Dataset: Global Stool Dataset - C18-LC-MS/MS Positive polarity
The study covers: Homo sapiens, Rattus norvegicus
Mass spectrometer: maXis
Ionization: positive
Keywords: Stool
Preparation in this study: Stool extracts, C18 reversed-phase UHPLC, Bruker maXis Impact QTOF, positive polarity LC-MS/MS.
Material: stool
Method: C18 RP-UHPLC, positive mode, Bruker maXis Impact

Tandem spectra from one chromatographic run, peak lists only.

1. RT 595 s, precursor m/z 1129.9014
359.2948 ... 100 / 360.2977 ... 25 / 341.2838 ... 12 / 323.2721 ... 5 / 342.2868 ... 4 / 195.1377 ... 4 / 223.1688 ... 3 / 149.1324 ... 3 / 169.1216 ... 3 / 263.2001 ... 3

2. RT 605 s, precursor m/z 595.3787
595.3809 ... 100 / 319.2230 ... 70 / 301.1394 ... 37 / 320.2254 ... 17 / 302.1388 ... 12 / 180.1024 ... 8 / 284.2013 ... 7 / 327.2433 ... 7 / 293.0555 ... 6 / 338.2768 ... 6 / 341.1916 ... 6 / 311.2659 ... 6 / 593.3944 ... 6 / 217.1547 ... 6 / 538.6194 ... 6 / 149.0256 ... 5 / 393.0211 ... 5 / 207.1572 ... 5 / 235.0913 ... 5 / 273.0732 ... 5 / 412.3534 ... 5 / 165.1279 ... 5 / 512.2179 ... 5 / 555.6031 ... 5 / 313.2145 ... 5 / 318.1277 ... 5 / 138.0975 ... 5 / 155.0960 ... 5

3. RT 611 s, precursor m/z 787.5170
449.2544 ... 100 / 787.5181 ... 99 / 431.2481 ... 91 / 450.2573 ... 32 / 785.4802 ... 32 / 413.2344 ... 29 / 432.2476 ... 24 / 449.3233 ... 18 / 397.2721 ... 17 / 412.1595 ... 16 / 447.2201 ... 16 / 266.3031 ... 15 / 785.4950 ... 15 / 313.2046 ... 14 / 291.1190 ... 13 / 132.0932 ... 13 / 229.1526 ... 13 / 356.2663 ... 13 / 369.2226 ... 13 / 434.4543 ... 13 / 193.0975 ... 13 / 414.2396 ... 13 / 181.1299 ... 12 / 637.3101 ... 12 / 447.7630 ... 12 / 544.0487 ... 12 / 357.2777 ... 12 / 469.1611 ... 12

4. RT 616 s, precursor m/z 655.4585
355.1920 ... 100 / 337.1810 ... 68 / 338.1849 ... 17 / 356.1943 ... 16 / 653.3852 ... 11 / 335.1709 ... 9 / 351.2502 ... 9 / 353.1918 ... 8 / 655.4587 ... 7 / 373.2006 ... 7 / 352.2527 ... 7 / 339.1836 ... 7 / 357.1970 ... 5 / 354.1955 ... 5 / 271.0823 ... 4 / 299.1106 ... 3 / 336.1771 ... 3

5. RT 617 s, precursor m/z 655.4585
355.1922 ... 100 / 337.1811 ... 90 / 356.1948 ... 22 / 338.1828 ... 15 / 335.1678 ... 11 / 353.1921 ... 10 / 373.1974 ... 9 / 339.1826 ... 9 / 351.2474 ... 9 / 653.3876 ... 9 / 655.4550 ... 8 / 357.1980 ... 7 / 352.2534 ... 7 / 354.1943 ... 6 / 170.9925 ... 6 / 336.1808 ... 6 / 299.1144 ... 4 / 289.0957 ... 4 / 637.4523 ... 4 / 301.1384 ... 3 / 285.1166 ... 3 / 324.2602 ... 3 / 371.1854 ... 3

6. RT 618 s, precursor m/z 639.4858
339.2210 ... 100 / 357.2309 ... 98 / 375.2404 ... 58 / 358.2313 ... 47 / 337.2707 ... 46 / 639.4868 ... 29 / 340.2222 ... 29 / 323.2566 ... 25 / 321.2094 ... 23 / 343.2208 ... 21 / 376.2439 ... 13 / 338.2746 ... 10 / 355.2051 ... 8 / 322.2109 ... 8 / 337.1742 ... 7 / 324.2585 ... 7 / 341.2233 ... 7 / 358.1899 ... 7 / 323.2963 ... 7 / 321.2883 ... 6 / 313.2107 ... 6 / 342.3028 ... 6 / 124.0788 ... 5 / 133.0385 ... 5 / 336.2639 ... 5 / 342.2102 ... 5 / 163.1517 ... 5 / 253.1541 ... 5

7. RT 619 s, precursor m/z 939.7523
639.4863 ... 100 / 640.4891 ... 37 / 357.2308 ... 36 / 339.2206 ... 14 / 375.2404 ... 12 / 641.4938 ... 10 / 358.2357 ... 8 / 376.2467 ... 6 / 637.4681 ... 4 / 340.2287 ... 4

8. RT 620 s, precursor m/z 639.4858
357.2302 ... 100 / 339.2199 ... 85 / 375.2424 ... 26 / 340.2246 ... 26 / 358.2337 ... 20 / 337.2718 ... 20 / 639.4883 ... 17 / 321.2100 ... 17 / 343.2214 ... 13 / 376.2442 ... 8 / 338.2692 ... 8 / 341.2067 ... 7 / 323.2504 ... 6 / 324.2570 ... 6 / 359.2312 ... 6 / 346.9855 ... 5 / 151.1158 ... 5 / 215.1470 ... 4 / 355.2072 ... 4 / 621.3765 ... 4 / 129.0668 ... 4 / 339.3780 ... 4 / 457.2429 ... 4 / 339.2619 ... 4 / 379.6983 ... 3 / 490.8781 ... 3 / 196.1367 ... 3 / 360.1865 ... 3

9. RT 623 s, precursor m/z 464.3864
464.3867 ... 100 / 165.0923 ... 51 / 294.3156 ... 21 / 380.2921 ... 20 / 381.2988 ... 17 / 326.2473 ... 16 / 140.0690 ... 14 / 298.2125 ... 14 / 312.2304 ... 13 / 327.2522 ... 13 / 135.1172 ... 11 / 166.0923 ... 11 / 151.0775 ... 10 / 312.3295 ... 10 / 137.0969 ... 9 / 296.1954 ... 9 / 188.1386 ... 8 / 295.3198 ... 8 / 448.3229 ... 8 / 268.2108 ... 8 / 339.2188 ... 7 / 240.1346 ... 7 / 157.0155 ... 7 / 167.0908 ... 7 / 161.1257 ... 7 / 350.2810 ... 7 / 460.8629 ... 7 / 166.0538 ... 7

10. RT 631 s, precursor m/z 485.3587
485.3585 ... 100 / 447.2368 ... 26 / 135.1214 ... 22 / 451.2903 ... 22 / 321.2140 ... 21 / 215.1091 ... 20 / 262.1513 ... 18 / 150.1018 ... 17 / 435.3249 ... 15 / 483.3490 ... 15 / 215.1440 ... 15 / 274.1089 ... 15 / 149.1292 ... 14 / 248.1536 ... 14 / 163.9295 ... 14 / 104.0595 ... 14 / 137.0553 ... 14 / 147.1116 ... 14 / 163.0999 ... 14 / 256.2025 ... 14 / 291.1970 ... 14 / 238.1410 ... 14 / 363.2032 ... 14 / 368.1598 ... 13 / 190.1314 ... 13 / 192.1292 ... 13 / 321.2766 ... 13 / 443.3366 ... 13

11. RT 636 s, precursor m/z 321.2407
321.2396 ... 100 / 201.1643 ... 19 / 317.2063 ... 11 / 105.0689 ... 11 / 165.1328 ... 10 / 263.2111 ... 10 / 319.2310 ... 10 / 299.1916 ... 10 / 107.0841 ... 10 / 185.1297 ... 10 / 231.1034 ... 10 / 154.9425 ... 9 / 187.0631 ... 9 / 162.1047 ... 9 / 231.2092 ... 9 / 131.1445 ... 9 / 159.1180 ... 9 / 217.1018 ... 9 / 247.1587 ... 9 / 288.2440 ... 9 / 135.1157 ... 8 / 211.1046 ... 8 / 221.2185 ... 8 / 95.0496 ... 8 / 189.1377 ... 8 / 179.0599 ... 8 / 179.1051 ... 8 / 205.1430 ... 8

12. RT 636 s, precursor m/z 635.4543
355.2147 ... 100 / 337.2042 ... 50 / 321.2381 ... 44 / 373.2246 ... 43 / 338.2071 ... 20 / 635.4549 ... 18 / 374.2271 ... 11 / 356.2194 ... 11 / 633.3229 ... 8 / 357.2221 ... 7 / 299.2555 ... 5 / 281.2387 ... 5 / 322.2440 ... 5 / 245.2298 ... 4 / 343.2224 ... 4 / 291.0849 ... 4 / 337.1082 ... 4 / 335.1994 ... 4 / 340.3195 ... 4 / 301.1442 ... 4 / 135.1155 ... 4 / 372.1939 ... 4 / 239.0975 ... 3 / 339.1952 ... 3 / 375.2316 ... 3 / 107.0882 ... 3 / 128.9909 ... 3 / 373.0346 ... 3

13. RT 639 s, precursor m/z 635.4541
321.2368 ... 100 / 355.2140 ... 87 / 373.2232 ... 65 / 337.2045 ... 53 / 356.2166 ... 19 / 635.4525 ... 16 / 335.1213 ... 15 / 322.2461 ... 12 / 338.2032 ... 12 / 339.2065 ... 12 / 338.2400 ... 11 / 263.2369 ... 10 / 299.2560 ... 10 / 339.1619 ... 9 / 357.2099 ... 9 / 374.2311 ... 9 / 301.1374 ... 8 / 335.2193 ... 8 / 336.1267 ... 7 / 335.2021 ... 7 / 359.2089 ... 7 / 366.3161 ... 7 / 632.5018 ... 7 / 129.0655 ... 6 / 338.1011 ... 6 / 633.4326 ... 6 / 245.2267 ... 6 / 160.1141 ... 6

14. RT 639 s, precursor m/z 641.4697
343.2198 ... 100 / 344.2237 ... 27 / 299.2528 ... 18 / 321.2431 ... 17 / 141.1253 ... 15 / 220.0367 ... 14 / 281.2454 ... 9 / 274.0645 ... 9 / 322.2402 ... 9 / 373.2247 ... 6 / 337.2030 ... 6 / 348.9877 ... 6 / 151.1092 ... 5 / 344.1513 ... 5 / 135.1196 ... 5 / 221.2316 ... 5 / 349.2769 ... 5 / 356.2178 ... 5 / 639.4014 ... 5 / 190.9765 ... 5 / 239.0439 ... 5 / 249.1063 ... 5 / 300.2515 ... 5 / 565.2823 ... 4 / 128.1165 ... 4 / 204.1876 ... 4 / 357.2143 ... 4 / 455.2684 ... 4

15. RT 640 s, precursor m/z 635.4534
355.2146 ... 100 / 321.2388 ... 84 / 373.2259 ... 38 / 337.2032 ... 34 / 335.1249 ... 27 / 374.2314 ... 20 / 322.2416 ... 19 / 327.2290 ... 18 / 635.4490 ... 15 / 372.1866 ... 14 / 299.2552 ... 12 / 322.2831 ... 12 / 321.2977 ... 11 / 371.1877 ... 11 / 397.2661 ... 11 / 336.2094 ... 10 / 356.2167 ... 10 / 633.3231 ... 10 / 338.2101 ... 10 / 337.2636 ... 10 / 175.1489 ... 9 / 338.1151 ... 9 / 337.1061 ... 8 / 357.2185 ... 8 / 411.1914 ... 8 / 339.2035 ... 8 / 315.7177 ... 8 / 260.2141 ... 8

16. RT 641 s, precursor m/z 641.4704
343.2194 ... 100 / 344.2251 ... 21 / 321.2397 ... 18 / 220.0377 ... 13 / 281.2449 ... 11 / 299.2595 ... 9 / 357.2799 ... 8 / 355.2142 ... 7 / 330.2308 ... 6 / 220.0817 ... 6 / 256.1483 ... 5 / 199.0985 ... 5 / 362.2679 ... 5 / 341.2048 ... 5 / 256.0549 ... 5 / 345.2304 ... 5 / 356.2094 ... 5 / 258.1692 ... 5 / 364.3162 ... 5 / 337.2176 ... 5 / 139.0591 ... 5 / 147.1140 ... 5 / 175.1486 ... 5 / 189.1660 ... 5 / 336.7391 ... 5 / 342.1408 ... 5 / 346.2563 ... 5 / 275.0705 ... 4

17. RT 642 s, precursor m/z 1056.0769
791.4459 ... 100 / 454.2114 ... 98 / 403.1962 ... 90 / 678.3615 ... 70 / 272.1057 ... 66 / 516.2803 ... 60 / 496.2591 ... 59 / 385.1891 ... 57 / 860.4324 ... 53 / 747.3504 ... 52 / 698.3890 ... 50 / 609.3403 ... 48 / 567.2956 ... 40 / 393.2462 ... 40 / 472.2235 ... 40 / 679.3631 ... 40 / 587.3184 ... 40 / 275.1372 ... 36 / 696.3757 ... 35 / 792.4516 ... 34 / 585.3043 ... 32 / 497.2602 ... 30 / 346.1749 ... 30 / 404.1991 ... 30 / 680.3737 ... 29 / 922.5427 ... 28 / 247.1440 ... 27 / 809.4587 ... 27

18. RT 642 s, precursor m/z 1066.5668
454.2099 ... 100 / 791.4413 ... 83 / 496.2562 ... 81 / 403.1961 ... 72 / 678.3657 ... 67 / 247.1437 ... 60 / 385.1903 ... 57 / 275.1375 ... 56 / 516.2791 ... 51 / 922.5374 ... 50 / 472.2215 ... 48 / 609.3378 ... 47 / 393.2492 ... 43 / 696.3691 ... 43 / 272.1059 ... 36 / 197.1643 ... 36 / 404.2014 ... 34 / 610.3444 ... 31 / 587.3141 ... 30 / 698.3895 ... 29 / 697.3857 ... 29 / 346.1756 ... 28 / 679.3629 ... 28 / 699.3821 ... 28 / 455.2075 ... 27 / 169.0976 ... 27 / 860.4326 ... 26 / 567.2945 ... 25

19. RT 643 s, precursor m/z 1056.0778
403.1950 ... 100 / 454.2119 ... 88 / 678.3626 ... 81 / 791.4445 ... 79 / 272.1064 ... 57 / 496.2576 ... 52 / 516.2784 ... 50 / 385.1888 ... 50 / 275.1386 ... 43 / 567.2938 ... 41 / 587.3158 ... 41 / 792.4510 ... 41 / 696.3732 ... 38 / 472.2227 ... 37 / 860.4311 ... 36 / 922.5418 ... 36 / 247.1432 ... 33 / 861.4330 ... 32 / 393.2492 ... 31 / 809.4586 ... 31 / 346.1760 ... 30 / 609.3406 ... 30 / 644.3418 ... 27 / 679.3654 ... 27 / 747.3467 ... 27 / 698.3884 ... 26 / 497.2559 ... 24 / 455.2120 ... 23

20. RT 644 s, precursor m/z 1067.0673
791.4484 ... 100 / 275.1378 ... 96 / 454.2110 ... 92 / 247.1433 ... 91 / 403.1981 ... 82 / 472.2224 ... 71 / 272.1050 ... 66 / 393.2473 ... 60 / 609.3409 ... 54 / 385.1878 ... 51 / 346.1713 ... 46 / 678.3695 ... 46 / 496.2572 ... 45 / 567.2974 ... 41 / 516.2794 ... 40 / 698.3853 ... 39 / 169.0959 ... 37 / 792.4572 ... 37 / 399.2080 ... 35 / 322.2092 ... 35 / 455.2164 ... 34 / 679.3605 ... 34 / 587.3114 ... 34 / 696.3743 ... 33 / 488.2900 ... 32 / 922.5345 ... 31 / 610.3367 ... 31 / 747.3557 ... 29

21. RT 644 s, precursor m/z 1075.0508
1075.0524 ... 100 / 1065.5325 ... 14 / 242.1407 ... 12 / 1043.1006 ... 12 / 547.2521 ... 12 / 639.9166 ... 12 / 169.1105 ... 11 / 247.1493 ... 11 / 1060.5366 ... 11 / 455.1948 ... 11 / 861.5308 ... 11 / 311.2339 ... 11 / 343.2239 ... 11 / 496.2640 ... 11 / 601.2336 ... 11 / 107.0551 ... 10 / 316.1309 ... 10 / 679.3288 ... 10 / 1066.0516 ... 10 / 1072.6454 ... 10 / 1056.6018 ... 10 / 155.0909 ... 10 / 403.2017 ... 10 / 471.9678 ... 10 / 962.4531 ... 10 / 1053.6299 ... 10 / 1057.5629 ... 10 / 197.1679 ... 10

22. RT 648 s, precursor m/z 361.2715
361.2724 ... 100 / 145.1006 ... 18 / 135.1135 ... 13 / 268.2981 ... 13 / 215.0856 ... 13 / 178.1275 ... 12 / 198.1225 ... 12 / 119.0868 ... 11 / 173.1096 ... 11 / 207.0035 ... 11 / 124.9949 ... 10 / 167.0105 ... 10 / 215.0040 ... 10 / 171.0289 ... 10 / 189.1268 ... 10 / 257.2197 ... 10 / 300.9132 ... 10 / 149.1364 ... 10 / 196.1394 ... 10 / 166.1049 ... 9 / 179.1424 ... 9 / 146.1109 ... 9 / 107.8651 ... 9 / 110.1083 ... 9 / 140.0783 ... 9 / 168.1169 ... 9 / 191.1111 ... 9 / 270.8964 ... 9

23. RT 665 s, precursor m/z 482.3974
482.3998 ... 100 / 464.3878 ... 32 / 299.1812 ... 22 / 368.1978 ... 16 / 140.0665 ... 16 / 465.3893 ... 16 / 95.0845 ... 15 / 449.2573 ... 15 / 189.1240 ... 14 / 135.1157 ... 13 / 192.1071 ... 13 / 249.0404 ... 13 / 227.0271 ... 13 / 257.1482 ... 13 / 325.1107 ... 13 / 466.3909 ... 13 / 186.0612 ... 12 / 205.0775 ... 12 / 170.0165 ... 12 / 204.1336 ... 12 / 209.1309 ... 12 / 360.0543 ... 12 / 137.1386 ... 12 / 143.0841 ... 12 / 155.1033 ... 12 / 266.7184 ... 12 / 305.2178 ... 12 / 385.0230 ... 12

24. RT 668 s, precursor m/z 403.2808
151.0760 ... 100 / 267.1628 ... 36 / 152.0789 ... 30 / 191.1048 ... 20 / 403.2785 ... 20 / 319.1580 ... 18 / 271.0829 ... 17 / 215.0390 ... 17 / 280.1443 ... 14 / 303.1855 ... 14 / 297.2076 ... 13 / 205.1302 ... 13 / 317.1801 ... 13 / 154.9450 ... 12 / 301.1361 ... 12 / 182.0567 ... 12 / 336.1777 ... 12 / 338.0865 ... 12 / 123.1241 ... 12 / 284.2614 ... 11 / 249.2224 ... 11 / 259.1411 ... 11 / 343.2153 ... 11 / 401.1885 ... 11 / 134.0974 ... 11 / 318.1724 ... 11 / 161.1344 ... 11 / 298.3361 ... 11

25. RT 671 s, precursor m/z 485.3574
485.3613 ... 100 / 464.3848 ... 29 / 482.3834 ... 27 / 483.3445 ... 19 / 483.3842 ... 15 / 427.3163 ... 14 / 165.0895 ... 13 / 189.2061 ... 13 / 131.0900 ... 13 / 244.1059 ... 13 / 140.0694 ... 13 / 411.3771 ... 12 / 162.0213 ... 12 / 255.2045 ... 12 / 339.2133 ... 12 / 163.9932 ... 12 / 289.2499 ... 12 / 317.2101 ... 12 / 482.8152 ... 12 / 126.9874 ... 11 / 254.2211 ... 11 / 403.0780 ... 11 / 229.2072 ... 11 / 343.0903 ... 11 / 304.1841 ... 11 / 249.1409 ... 11 / 303.1899 ... 11 / 337.1739 ... 11

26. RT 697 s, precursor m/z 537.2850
537.2848 ... 100 / 509.2856 ... 40 / 437.2687 ... 10 / 450.2774 ... 9 / 522.2524 ... 9 / 510.2978 ... 8 / 523.2545 ... 6 / 435.2417 ... 6 / 535.3052 ... 6 / 401.2620 ... 5 / 436.2650 ... 5 / 177.1604 ... 5 / 438.2660 ... 5 / 291.2376 ... 5 / 493.2228 ... 4 / 378.2161 ... 4 / 226.0279 ... 4 / 107.0841 ... 4 / 307.2597 ... 4 / 137.0995 ... 4 / 221.0707 ... 4 / 343.2926 ... 4 / 422.2455 ... 4 / 468.7047 ... 4 / 508.2423 ... 4 / 402.1046 ... 4 / 451.2887 ... 4 / 145.1048 ... 4

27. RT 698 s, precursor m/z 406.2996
406.2987 ... 100 / 191.1055 ... 38 / 327.2323 ... 34 / 151.0746 ... 33 / 317.1982 ... 29 / 222.1152 ... 26 / 134.1020 ... 26 / 205.1257 ... 25 / 240.2237 ... 24 / 261.0645 ... 24 / 119.0844 ... 23 / 323.7716 ... 23 / 239.1405 ... 23 / 322.2193 ... 23 / 229.0713 ... 22 / 335.2089 ... 22 / 189.1541 ... 22 / 252.1240 ... 22 / 170.0943 ... 22 / 209.1050 ... 22 / 158.1157 ... 21 / 227.1755 ... 21 / 242.1717 ... 21 / 253.1255 ... 21 / 105.0350 ... 21 / 176.0985 ... 21 / 249.1615 ... 21 / 177.1653 ... 21

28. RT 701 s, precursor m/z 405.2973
405.2953 ... 100 / 403.2444 ... 10 / 195.1191 ... 10 / 315.2694 ... 9 / 252.1258 ... 9 / 151.1457 ... 9 / 285.1772 ... 9 / 315.0859 ... 9 / 136.0866 ... 9 / 393.2772 ... 8 / 311.0589 ... 8 / 147.0056 ... 8 / 317.1959 ... 8 / 403.3215 ... 8 / 129.0677 ... 8 / 139.9560 ... 8 / 170.1255 ... 8 / 316.2266 ... 8 / 322.1319 ... 8 / 163.1136 ... 8 / 231.0220 ... 8 / 121.9536 ... 8 / 109.0659 ... 7 / 176.9966 ... 7 / 151.0707 ... 7 / 203.1721 ... 7 / 343.2007 ... 7 / 214.0928 ... 7

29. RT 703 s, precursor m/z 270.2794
270.2792 ... 100 / 119.0888 ... 22 / 145.0998 ... 20 / 163.1100 ... 19 / 201.1609 ... 16 / 131.0864 ... 14 / 149.0965 ... 12 / 121.0661 ... 11 / 147.1229 ... 9 / 82.9937 ... 9 / 162.1013 ... 8 / 111.0775 ... 8 / 132.9673 ... 8 / 163.1500 ... 8 / 155.0836 ... 8 / 91.0559 ... 8 / 116.0623 ... 8 / 102.0879 ... 8 / 189.1322 ... 8 / 189.1662 ... 8 / 189.9587 ... 8 / 231.0733 ... 8 / 201.0780 ... 7 / 107.0861 ... 7 / 135.0812 ... 7 / 196.0865 ... 7 / 202.0968 ... 7 / 244.0931 ... 7

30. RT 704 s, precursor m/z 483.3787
483.3756 ... 100 / 481.3598 ... 19 / 343.2153 ... 13 / 303.1863 ... 13 / 145.1078 ... 13 / 427.2545 ... 13 / 191.1521 ... 12 / 372.2404 ... 12 / 184.0737 ... 12 / 391.0648 ... 12 / 446.2962 ... 12 / 275.2387 ... 11 / 347.2705 ... 11 / 237.0304 ... 11 / 109.0990 ... 11 / 217.1604 ... 11 / 394.2194 ... 11 / 100.0357 ... 11 / 140.0759 ... 11 / 348.2009 ... 11 / 411.3366 ... 11 / 118.9561 ... 10 / 177.0494 ... 10 / 229.0051 ... 10 / 423.1843 ... 10 / 152.0268 ... 10 / 205.1231 ... 10 / 337.1880 ... 10

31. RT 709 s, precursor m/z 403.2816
403.2803 ... 100 / 337.2044 ... 11 / 135.1113 ... 6 / 343.2564 ... 6 / 319.1939 ... 5 / 133.0637 ... 4 / 108.0955 ... 4 / 258.7765 ... 4 / 149.0977 ... 4 / 121.1009 ... 4 / 155.1405 ... 4 / 151.0763 ... 4 / 305.1624 ... 4 / 361.1491 ... 4 / 109.0762 ... 4 / 164.1510 ... 4 / 295.1176 ... 4 / 105.0717 ... 3 / 383.3168 ... 3 / 136.0171 ... 3 / 262.8952 ... 3 / 149.1341 ... 3 / 265.2144 ... 3 / 233.0051 ... 3 / 284.9758 ... 3 / 289.9670 ... 3 / 315.2341 ... 3 / 119.0863 ... 3

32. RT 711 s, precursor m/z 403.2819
403.2802 ... 100 / 337.2027 ... 10 / 319.1927 ... 8 / 298.7928 ... 6 / 255.0614 ... 5 / 283.1431 ... 5 / 123.0844 ... 5 / 343.2624 ... 5 / 203.9490 ... 5 / 207.0874 ... 5 / 230.1525 ... 5 / 323.2138 ... 5 / 291.2341 ... 5 / 258.1117 ... 5 / 320.1941 ... 5 / 139.0380 ... 5 / 143.1081 ... 5 / 285.9395 ... 5 / 337.0382 ... 5 / 284.8112 ... 4 / 382.3209 ... 4 / 235.1703 ... 4 / 327.9986 ... 4 / 378.3552 ... 4 / 137.0087 ... 4 / 202.1250 ... 4 / 343.1894 ... 4 / 373.4570 ... 4

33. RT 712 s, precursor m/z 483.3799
483.3774 ... 100 / 140.0673 ... 21 / 481.3589 ... 15 / 301.1890 ... 14 / 481.5291 ... 14 / 320.2048 ... 13 / 163.1295 ... 13 / 260.2170 ... 13 / 453.3681 ... 12 / 321.2637 ... 12 / 327.2394 ... 11 / 337.2207 ... 11 / 208.0973 ... 11 / 264.1244 ... 11 / 325.0855 ... 11 / 447.4179 ... 11 / 96.0873 ... 11 / 189.0037 ... 11 / 260.1659 ... 11 / 376.1584 ... 11 / 393.3557 ... 10 / 121.1011 ... 10 / 194.1623 ... 10 / 290.0887 ... 10 / 267.1210 ... 10 / 331.2480 ... 10 / 385.3390 ... 10 / 161.1191 ... 10

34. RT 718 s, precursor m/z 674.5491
674.5483 ... 100 / 672.5345 ... 18 / 403.2842 ... 12 / 672.4307 ... 9 / 656.5432 ... 8 / 293.2125 ... 6 / 322.2802 ... 5 / 519.2421 ... 5 / 379.2856 ... 4 / 117.0919 ... 4 / 404.2849 ... 4 / 188.0379 ... 4 / 558.4465 ... 4 / 486.3398 ... 4 / 343.2248 ... 4 / 394.2834 ... 4 / 363.1581 ... 3 / 305.1648 ... 3 / 607.3867 ... 3 / 296.1090 ... 3 / 265.2697 ... 3 / 296.1364 ... 3 / 344.2218 ... 3 / 419.7489 ... 3 / 658.0670 ... 3 / 141.0187 ... 3 / 240.9857 ... 3 / 509.9355 ... 3

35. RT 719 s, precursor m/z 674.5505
674.5486 ... 100 / 672.5344 ... 25 / 656.5477 ... 17 / 369.2022 ... 8 / 293.2041 ... 7 / 377.2680 ... 7 / 672.4327 ... 7 / 657.5325 ... 7 / 299.1990 ... 6 / 189.0779 ... 6 / 374.1042 ... 6 / 587.9256 ... 6 / 334.1477 ... 5 / 380.2900 ... 5 / 233.0783 ... 5 / 344.2293 ... 5 / 363.3022 ... 5 / 663.5080 ... 5 / 668.2783 ... 5 / 221.0622 ... 5 / 344.1629 ... 5 / 658.5253 ... 5 / 278.2102 ... 4 / 359.2436 ... 4 / 188.0625 ... 4 / 403.2836 ... 4 / 453.3584 ... 4 / 177.0841 ... 4

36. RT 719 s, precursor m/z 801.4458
783.4362 ... 100 / 785.4371 ... 51 / 784.4365 ... 45 / 377.1552 ... 36 / 423.2809 ... 35 / 346.2103 ... 24 / 403.2813 ... 23 / 595.3572 ... 23 / 786.4407 ... 23 / 207.0942 ... 20 / 747.4914 ... 19 / 404.2809 ... 19 / 423.3445 ... 17 / 379.1545 ... 17 / 799.5135 ... 17 / 227.0545 ... 16 / 596.3490 ... 16 / 209.1083 ... 16 / 255.2175 ... 16 / 265.0141 ... 15 / 277.2201 ... 15 / 421.2968 ... 14 / 441.3252 ... 14 / 107.0843 ... 13 / 307.1187 ... 13 / 365.1087 ... 13 / 527.3634 ... 13 / 586.3799 ... 13

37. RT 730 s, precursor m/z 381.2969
214.2551 ... 100 / 207.0894 ... 86 / 361.3267 ... 73 / 100.0218 ... 67 / 379.2259 ... 60 / 381.3025 ... 60 / 215.2558 ... 56 / 235.1125 ... 56 / 325.2222 ... 55 / 252.1430 ... 54 / 116.0667 ... 52 / 266.1151 ... 52 / 135.1191 ... 52 / 115.9596 ... 50 / 245.2127 ... 49 / 248.1035 ... 49 / 259.1667 ... 49 / 253.1288 ... 48 / 125.8587 ... 47 / 327.2073 ... 47 / 149.1316 ... 46 / 201.0329 ... 46 / 221.0767 ... 46 / 344.2214 ... 46 / 185.0054 ... 45 / 163.0296 ... 44 / 170.9561 ... 44 / 303.2141 ... 44

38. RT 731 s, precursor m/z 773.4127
235.0951 ... 100 / 207.0907 ... 62 / 203.0576 ... 57 / 507.3396 ... 50 / 535.3407 ... 38 / 237.1095 ... 36 / 345.2033 ... 31 / 536.3468 ... 30 / 485.3754 ... 25 / 204.0605 ... 23 / 508.3416 ... 23 / 712.5826 ... 22 / 208.0938 ... 21 / 261.1101 ... 20 / 471.3215 ... 18 / 425.2856 ... 18 / 203.0805 ... 18 / 383.2156 ... 18 / 194.0928 ... 17 / 303.1266 ... 17 / 317.1923 ... 16 / 409.2255 ... 16 / 204.1876 ... 16 / 477.3098 ... 16 / 389.3216 ... 15 / 737.3898 ... 15 / 489.3262 ... 15 / 135.1214 ... 15

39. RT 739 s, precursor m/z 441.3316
441.3281 ... 100 / 305.2774 ... 48 / 165.0881 ... 48 / 158.0312 ... 36 / 177.0035 ... 21 / 174.9844 ... 18 / 423.3134 ... 17 / 119.0883 ... 16 / 211.0871 ... 16 / 199.1516 ... 14 / 241.0808 ... 14 / 314.1864 ... 13 / 203.1117 ... 13 / 128.0708 ... 12 / 201.1736 ... 12 / 155.0116 ... 12 / 208.0886 ... 12 / 163.1184 ... 12 / 189.1029 ... 12 / 159.0380 ... 11 / 151.0715 ... 11 / 160.9652 ... 11 / 207.0885 ... 11 / 123.1142 ... 11 / 303.2414 ... 11 / 439.3314 ... 11 / 140.0899 ... 11 / 159.0793 ... 11

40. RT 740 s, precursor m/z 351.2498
179.1425 ... 100 / 349.2742 ... 33 / 180.1451 ... 27 / 123.0793 ... 25 / 305.2573 ... 21 / 293.2068 ... 19 / 135.0797 ... 16 / 137.0994 ... 15 / 351.2517 ... 15 / 147.1149 ... 14 / 230.1394 ... 12 / 129.0742 ... 10 / 167.0129 ... 10 / 236.1528 ... 10 / 305.1217 ... 10 / 181.1546 ... 10 / 178.9827 ... 9 / 303.1855 ... 9 / 313.1937 ... 9 / 213.1600 ... 9 / 78.0569 ... 9 / 81.0709 ... 9 / 150.0593 ... 9 / 181.1084 ... 9 / 184.0682 ... 9 / 289.1042 ... 9 / 308.1277 ... 9 / 80.9670 ... 8

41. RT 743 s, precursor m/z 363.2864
363.2813 ... 100 / 174.0287 ... 20 / 361.2396 ... 20 / 109.1011 ... 19 / 244.9730 ... 17 / 245.1752 ... 17 / 163.1033 ... 17 / 224.2294 ... 17 / 320.2262 ... 16 / 236.0827 ... 16 / 342.2180 ... 16 / 161.1293 ... 16 / 263.0821 ... 15 / 172.1172 ... 15 / 123.1153 ... 14 / 240.1159 ... 14 / 125.1327 ... 14 / 259.2658 ... 14 / 323.2354 ... 14 / 124.9882 ... 13 / 176.0088 ... 13 / 259.2421 ... 13 / 307.0158 ... 13 / 179.1397 ... 13 / 286.0639 ... 13 / 137.0576 ... 13 / 269.0510 ... 12 / 306.8557 ... 12

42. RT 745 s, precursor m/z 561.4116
561.4109 ... 100 / 559.3908 ... 34 / 337.2362 ... 31 / 309.2018 ... 20 / 311.2183 ... 20 / 521.3635 ... 11 / 235.1308 ... 11 / 307.1878 ... 11 / 559.1392 ... 10 / 310.2098 ... 9 / 266.2934 ... 9 / 339.2430 ... 9 / 247.1664 ... 9 / 440.2782 ... 8 / 112.1135 ... 8 / 282.2242 ... 8 / 335.2090 ... 8 / 428.3605 ... 8 / 302.2169 ... 8 / 306.2502 ... 8 / 519.2642 ... 8 / 128.9729 ... 7 / 175.1509 ... 7 / 505.2490 ... 7 / 275.2057 ... 7 / 159.0870 ... 7 / 145.0835 ... 7 / 185.0892 ... 7

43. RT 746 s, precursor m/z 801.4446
783.4324 ... 100 / 613.3664 ... 97 / 207.0891 ... 85 / 425.2957 ... 72 / 801.4446 ... 59 / 615.3726 ... 56 / 695.3997 ... 54 / 217.1952 ... 49 / 192.0852 ... 46 / 362.1377 ... 44 / 178.0781 ... 42 / 447.3093 ... 39 / 614.3664 ... 39 / 379.2820 ... 37 / 348.1388 ... 34 / 784.4294 ... 34 / 237.1121 ... 33 / 535.3417 ... 33 / 345.2049 ... 33 / 595.3519 ... 31 / 416.3271 ... 31 / 275.1305 ... 30 / 616.3693 ... 30 / 377.1501 ... 29 / 597.3542 ... 29 / 303.1873 ... 29 / 364.1402 ... 28 / 443.3030 ... 27

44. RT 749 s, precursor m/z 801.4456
783.4346 ... 100 / 425.2933 ... 87 / 507.3365 ... 77 / 595.3540 ... 69 / 237.1137 ... 63 / 207.0908 ... 55 / 653.3936 ... 54 / 784.4374 ... 51 / 737.4160 ... 45 / 755.4288 ... 44 / 362.1396 ... 42 / 426.2971 ... 38 / 535.3394 ... 37 / 785.4348 ... 37 / 738.4198 ... 36 / 348.1396 ... 35 / 171.0676 ... 34 / 192.0810 ... 34 / 801.4443 ... 33 / 654.3984 ... 32 / 613.3651 ... 32 / 235.0958 ... 32 / 423.2787 ... 31 / 331.1891 ... 31 / 178.0766 ... 31 / 261.1140 ... 30 / 508.3406 ... 29 / 377.1499 ... 28

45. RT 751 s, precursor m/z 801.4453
783.4345 ... 100 / 237.1131 ... 83 / 425.2937 ... 74 / 595.3544 ... 67 / 207.0909 ... 63 / 507.3362 ... 60 / 784.4363 ... 56 / 785.4348 ... 50 / 362.1409 ... 48 / 801.4438 ... 46 / 737.4170 ... 42 / 653.3993 ... 41 / 508.3383 ... 35 / 567.3558 ... 32 / 235.0965 ... 32 / 192.0791 ... 32 / 755.4280 ... 31 / 426.2967 ... 31 / 345.2060 ... 30 / 738.4202 ... 30 / 261.1116 ... 29 / 348.1371 ... 28 / 597.3538 ... 27 / 171.0687 ... 27 / 613.3698 ... 25 / 535.3427 ... 25 / 377.1519 ... 24 / 179.0842 ... 23

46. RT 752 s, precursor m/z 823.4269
823.4247 ... 100 / 401.2654 ... 80 / 767.4139 ... 53 / 768.4167 ... 33 / 195.0617 ... 30 / 769.4117 ... 27 / 693.3884 ... 26 / 388.1294 ... 26 / 665.3897 ... 22 / 182.0547 ... 21 / 345.2005 ... 17 / 795.4238 ... 16 / 402.2671 ... 15 / 694.3896 ... 14 / 209.0777 ... 14 / 695.3893 ... 14 / 237.1122 ... 13 / 402.1332 ... 13 / 689.3843 ... 12 / 291.1555 ... 11 / 123.0469 ... 11 / 667.3787 ... 10 / 440.3217 ... 10 / 251.1279 ... 10 / 389.1401 ... 10 / 770.4119 ... 9 / 708.3925 ... 9 / 666.3818 ... 8

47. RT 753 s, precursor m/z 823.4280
767.4150 ... 100 / 823.4260 ... 95 / 401.2655 ... 62 / 693.3861 ... 45 / 195.0634 ... 40 / 768.4166 ... 29 / 769.4072 ... 26 / 665.3789 ... 25 / 389.1328 ... 24 / 695.3860 ... 22 / 694.3949 ... 22 / 182.0534 ... 22 / 402.2717 ... 22 / 666.3948 ... 21 / 388.1309 ... 20 / 440.3357 ... 17 / 292.1667 ... 16 / 345.1960 ... 15 / 795.4181 ... 15 / 209.0750 ... 14 / 459.1509 ... 14 / 390.1248 ... 14 / 406.3261 ... 12 / 196.0654 ... 12 / 770.4158 ... 11 / 667.3902 ... 10 / 183.0632 ... 10 / 731.4343 ... 10

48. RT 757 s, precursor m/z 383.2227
383.2229 ... 100 / 191.0015 ... 43 / 172.9902 ... 42 / 321.3120 ... 41 / 170.9978 ... 39 / 338.3427 ... 37 / 189.0041 ... 36 / 174.9877 ... 35 / 215.0390 ... 35 / 183.0472 ... 33 / 114.0901 ... 31 / 135.1189 ... 30 / 142.9793 ... 28 / 107.0863 ... 28 / 203.0173 ... 28 / 303.2987 ... 27 / 381.2992 ... 26 / 143.9951 ... 25 / 155.0129 ... 25 / 95.0860 ... 24 / 187.0077 ... 23 / 185.0130 ... 23 / 199.0219 ... 22 / 201.0203 ... 22 / 226.2205 ... 22 / 144.9921 ... 21 / 121.0993 ... 21 / 145.0529 ... 20

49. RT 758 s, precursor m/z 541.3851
541.3882 ... 100 / 153.1246 ... 21 / 539.3655 ... 21 / 265.2568 ... 19 / 247.2488 ... 17 / 306.2784 ... 16 / 139.1101 ... 15 / 191.8512 ... 14 / 135.1180 ... 13 / 139.0725 ... 13 / 266.1802 ... 13 / 259.1222 ... 13 / 247.1247 ... 13 / 413.1533 ... 13 / 334.1694 ... 13 / 161.1320 ... 13 / 269.2308 ... 13 / 505.4300 ... 13 / 157.0206 ... 12 / 193.2055 ... 12 / 237.1642 ... 12 / 157.1003 ... 12 / 193.1530 ... 12 / 283.2005 ... 12 / 105.0678 ... 12 / 457.3751 ... 12 / 528.0162 ... 12 / 407.3197 ... 12

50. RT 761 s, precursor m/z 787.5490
787.5474 ... 100 / 351.2506 ... 18 / 395.2583 ... 17 / 454.3449 ... 16 / 406.3277 ... 14 / 456.3597 ... 11 / 396.3228 ... 10 / 357.3002 ... 8 / 277.1948 ... 8 / 360.3241 ... 8 / 217.1227 ... 7 / 355.2470 ... 7 / 397.2672 ... 7 / 396.2397 ... 7 / 297.1190 ... 7 / 352.2568 ... 7 / 393.2974 ... 7 / 178.0854 ... 7 / 404.3405 ... 7 / 189.1544 ... 6 / 205.1576 ... 6 / 304.1151 ... 6 / 430.9112 ... 6 / 729.5277 ... 6 / 453.3190 ... 6 / 289.1677 ... 6 / 345.2320 ... 6 / 483.3287 ... 6

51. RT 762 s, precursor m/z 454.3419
454.3412 ... 100 / 172.0486 ... 21 / 306.2863 ... 19 / 305.2787 ... 18 / 213.0880 ... 15 / 298.2613 ... 12 / 303.9903 ... 9 / 99.0443 ... 9 / 308.3378 ... 8 / 187.1477 ... 8 / 157.1003 ... 8 / 214.0919 ... 8 / 237.9559 ... 8 / 283.1704 ... 8 / 147.1167 ... 8 / 199.0007 ... 8 / 338.2077 ... 8 / 137.1276 ... 7 / 251.0588 ... 7 / 130.1564 ... 7 / 166.0899 ... 7 / 253.1038 ... 7 / 330.1772 ... 7 / 119.0842 ... 7 / 401.4001 ... 7 / 199.0259 ... 7 / 310.8245 ... 7 / 322.0684 ... 7
